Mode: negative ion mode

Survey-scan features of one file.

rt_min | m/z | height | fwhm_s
0.99 | 218.899 | 1.6e2 | 13
0.99 | 1026.951 | 7.3e1 | 11
0.99 | 257.888 | 6.7e1 | 13
0.99 | 563.903 | 6.6e1 | 5
0.99 | 390.901 | 6.2e1 | 9
0.99 | 833.084 | 6.0e1 | 4
0.99 | 262.887 | 4.6e1 | 8
1.00 | 213.898 | 2.0e2 | 7
1.00 | 216.972 | 1.2e2 | 12
1.00 | 819.903 | 5.3e1 | 8
1.00 | 562.912 | 4.2e1 | 5
1.02 | 100.963 | 3.0e2 | 16
1.02 | 304.951 | 8.8e1 | 8
1.02 | 609.994 | 5.8e1 | 13
1.02 | 704.005 | 5.0e1 | 6
1.02 | 734.873 | 5.0e1 | 9
1.02 | 358.861 | 4.6e1 | 11
1.04 | 212.896 | 1.3e2 | 12
1.04 | 733.880 | 6.2e1 | 14
1.04 | 488.808 | 5.3e1 | 5
1.04 | 250.937 | 4.9e1 | 18
1.05 | 608.000 | 1.5e2 | 9
1.05 | 262.923 | 7.8e1 | 8
1.05 | 490.809 | 5.7e1 | 14
1.05 | 324.942 | 5.0e1 | 10
1.07 | 448.827 | 5.0e1 | 8
1.07 | 737.884 | 4.9e1 | 10
1.07 | 492.808 | 4.8e1 | 6
1.07 | 747.843 | 4.6e1 | 11
1.09 | 797.946 | 8.8e1 | 10
1.09 | 405.776 | 8.4e1 | 13
1.09 | 408.777 | 7.5e1 | 12
1.11 | 404.774 | 1.4e2 | 12
1.11 | 402.773 | 1.3e2 | 16
1.11 | 322.946 | 1.3e2 | 11
1.11 | 616.968 | 8.1e1 | 10
1.11 | 399.776 | 7.5e1 | 14
1.11 | 1102.952 | 6.7e1 | 11
1.11 | 397.775 | 6.2e1 | 11
1.11 | 923.976 | 5.0e1 | 10
1.12 | 625.965 | 5.8e2 | 13
1.12 | 617.971 | 1.4e2 | 12
1.12 | 403.773 | 1.2e2 | 14
1.12 | 406.773 | 9.7e1 | 14
1.12 | 611.967 | 9.6e1 | 11
1.12 | 615.968 | 9.5e1 | 13
1.12 | 1066.982 | 9.4e1 | 5
1.12 | 753.842 | 9.2e1 | 10
1.12 | 618.959 | 9.1e1 | 11
1.12 | 914.013 | 8.7e1 | 11
1.12 | 1100.949 | 8.5e1 | 12
1.12 | 797.932 | 7.5e1 | 10
1.12 | 619.964 | 7.3e1 | 12
1.12 | 815.897 | 6.9e1 | 10
1.12 | 799.935 | 6.2e1 | 10
1.12 | 752.842 | 6.0e1 | 15
1.12 | 543.007 | 5.0e1 | 12
1.12 | 1104.955 | 4.2e1 | 6
1.14 | 438.030 | 1.8e3 | 18
1.14 | 436.673 | 3.8e2 | 5
1.14 | 1063.006 | 2.9e2 | 7
1.14 | 436.360 | 2.2e2 | 8
1.14 | 1366.021 | 1.9e2 | 7
1.14 | 629.960 | 1.2e2 | 12
1.14 | 400.774 | 1.1e2 | 13
1.14 | 618.969 | 1.1e2 | 14
1.14 | 463.917 | 8.7e1 | 9
1.14 | 921.981 | 8.2e1 | 7
1.14 | 614.967 | 7.2e1 | 8
1.14 | 751.840 | 7.1e1 | 11
1.14 | 613.959 | 6.8e1 | 10
1.14 | 1068.006 | 5.8e1 | 7
1.14 | 750.846 | 5.8e1 | 14
1.14 | 875.065 | 5.0e1 | 9
1.14 | 1372.017 | 4.8e1 | 6
1.14 | 437.245 | 4.8e1 | 16
1.14 | 923.991 | 4.6e1 | 6
1.14 | 465.910 | 4.6e1 | 6
1.14 | 178.011 | 4.5e1 | 15
1.16 | 436.537 | 6.1e2 | 7
1.16 | 372.032 | 4.1e2 | 17
1.16 | 437.805 | 8.9e1 | 8
1.16 | 895.044 | 8.6e1 | 6
1.16 | 438.231 | 7.7e1 | 5
1.16 | 401.776 | 7.4e1 | 14
1.16 | 589.917 | 5.8e1 | 7
1.17 | 928.982 | 1.6e2 | 7
1.17 | 560.905 | 1.1e2 | 10
1.17 | 562.907 | 9.6e1 | 11
1.17 | 557.911 | 8.6e1 | 8
1.17 | 559.908 | 7.7e1 | 12
1.17 | 438.526 | 6.2e1 | 9
1.17 | 437.704 | 5.8e1 | 9
1.17 | 589.910 | 5.8e1 | 13
1.17 | 925.975 | 5.6e1 | 11
1.17 | 439.803 | 5.3e1 | 8
1.17 | 591.912 | 5.2e1 | 3
1.19 | 491.949 | 1.1e2 | 8
1.19 | 565.905 | 8.1e1 | 10
1.19 | 530.946 | 5.2e1 | 20
1.21 | 643.152 | 4.2e2 | 8
1.21 | 645.157 | 4.8e1 | 11
1.24 | 306.779 | 4.2e1 | 8
1.28 | 424.015 | 1.2e3 | 4
1.28 | 423.021 | 1.1e3 | 4
1.28 | 358.017 | 2.6e2 | 5
1.28 | 896.996 | 9.9e1 | 4
1.29 | 422.009 | 2.0e3 | 6
1.29 | 644.158 | 1.9e2 | 10
1.29 | 771.026 | 6.5e1 | 10
1.33 | 390.039 | 1.1e3 | 4
1.33 | 439.029 | 2.0e2 | 5
1.33 | 337.067 | 9.4e1 | 4
1.34 | 493.938 | 6.4e1 | 6
1.34 | 562.898 | 6.1e1 | 10
1.34 | 304.776 | 4.5e1 | 18
1.36 | 436.019 | 3.1e3 | 11
1.39 | 416.790 | 5.0e1 | 5
1.41 | 191.013 | 2.3e2 | 9
1.41 | 457.789 | 8.6e1 | 8
1.43 | 799.022 | 1.3e2 | 6
1.43 | 306.065 | 9.0e1 | 4
1.43 | 274.902 | 5.4e1 | 7
1.43 | 566.829 | 5.2e1 | 7
1.43 | 420.791 | 5.0e1 | 6
1.43 | 418.794 | 4.5e1 | 9
1.45 | 683.969 | 6.5e2 | 5
1.45 | 111.003 | 3.7e2 | 5
1.45 | 685.963 | 3.4e2 | 5
1.45 | 320.893 | 2.7e2 | 8
1.45 | 162.887 | 2.6e2 | 19
1.45 | 317.894 | 2.0e2 | 7
1.45 | 1099.126 | 1.9e2 | 4
1.45 | 160.887 | 1.8e2 | 18
1.45 | 461.782 | 1.5e2 | 9
1.45 | 462.782 | 1.5e2 | 7
1.45 | 159.888 | 1.4e2 | 13
1.45 | 464.783 | 1.4e2 | 6
1.45 | 406.939 | 1.3e2 | 8
1.45 | 164.888 | 1.3e2 | 21
1.45 | 463.785 | 1.3e2 | 8
1.45 | 156.889 | 1.2e2 | 19
1.45 | 687.964 | 1.2e2 | 4
1.45 | 459.783 | 1.1e2 | 9
1.45 | 158.887 | 1.1e2 | 14
1.45 | 811.841 | 1.1e2 | 6
1.45 | 402.931 | 1.0e2 | 6
1.45 | 161.888 | 1.0e2 | 84
1.45 | 250.936 | 1.0e2 | 10
1.45 | 246.930 | 8.5e1 | 12
1.45 | 813.843 | 8.4e1 | 7
1.45 | 550.826 | 6.9e1 | 12
1.45 | 417.791 | 6.7e1 | 4
1.45 | 438.237 | 5.8e1 | 6
1.45 | 129.015 | 5.5e1 | 6
1.45 | 419.793 | 5.1e1 | 8
1.45 | 549.824 | 4.7e1 | 9
1.45 | 521.917 | 4.3e1 | 5
1.46 | 1121.009 | 8.7e2 | 4
1.46 | 675.973 | 6.1e2 | 5
1.46 | 318.890 | 6.1e2 | 5
1.46 | 673.974 | 4.8e2 | 4
1.46 | 316.890 | 4.4e2 | 8
1.46 | 315.891 | 4.2e2 | 5
1.46 | 672.978 | 4.1e2 | 6
1.46 | 312.891 | 3.5e2 | 5
1.46 | 669.974 | 3.3e2 | 4
1.46 | 1181.145 | 3.3e2 | 4
1.46 | 317.892 | 2.9e2 | 7
1.46 | 755.930 | 2.9e2 | 4
1.46 | 1125.012 | 2.6e2 | 5
1.46 | 314.890 | 2.5e2 | 6
1.46 | 671.972 | 2.4e2 | 6
1.46 | 757.928 | 1.4e2 | 6
1.46 | 404.933 | 1.1e2 | 10
1.46 | 300.881 | 1.1e2 | 8
1.46 | 248.931 | 9.4e1 | 12
1.46 | 455.785 | 8.8e1 | 9
1.46 | 345.901 | 8.2e1 | 8
1.46 | 440.837 | 4.6e1 | 10
1.48 | 873.068 | 2.2e3 | 6
1.48 | 437.363 | 1.2e3 | 4
1.48 | 875.068 | 7.9e2 | 3
1.48 | 438.377 | 4.9e2 | 4
1.48 | 438.657 | 4.5e2 | 3
1.48 | 925.980 | 3.6e2 | 5
1.48 | 421.006 | 3.0e2 | 6
1.48 | 436.791 | 2.6e2 | 5
1.48 | 997.946 | 2.5e2 | 4
1.48 | 438.804 | 2.1e2 | 5
1.48 | 178.011 | 2.0e2 | 5
1.48 | 434.014 | 9.1e1 | 9
1.48 | 1843.023 | 8.8e1 | 4
1.50 | 1366.029 | 3.1e3 | 6
1.50 | 437.037 | 2.9e3 | 7
1.50 | 436.352 | 2.3e3 | 5
1.50 | 563.909 | 6.8e2 | 8
1.50 | 561.911 | 4.6e2 | 8
1.50 | 911.023 | 4.3e2 | 6
1.50 | 560.906 | 3.8e2 | 7
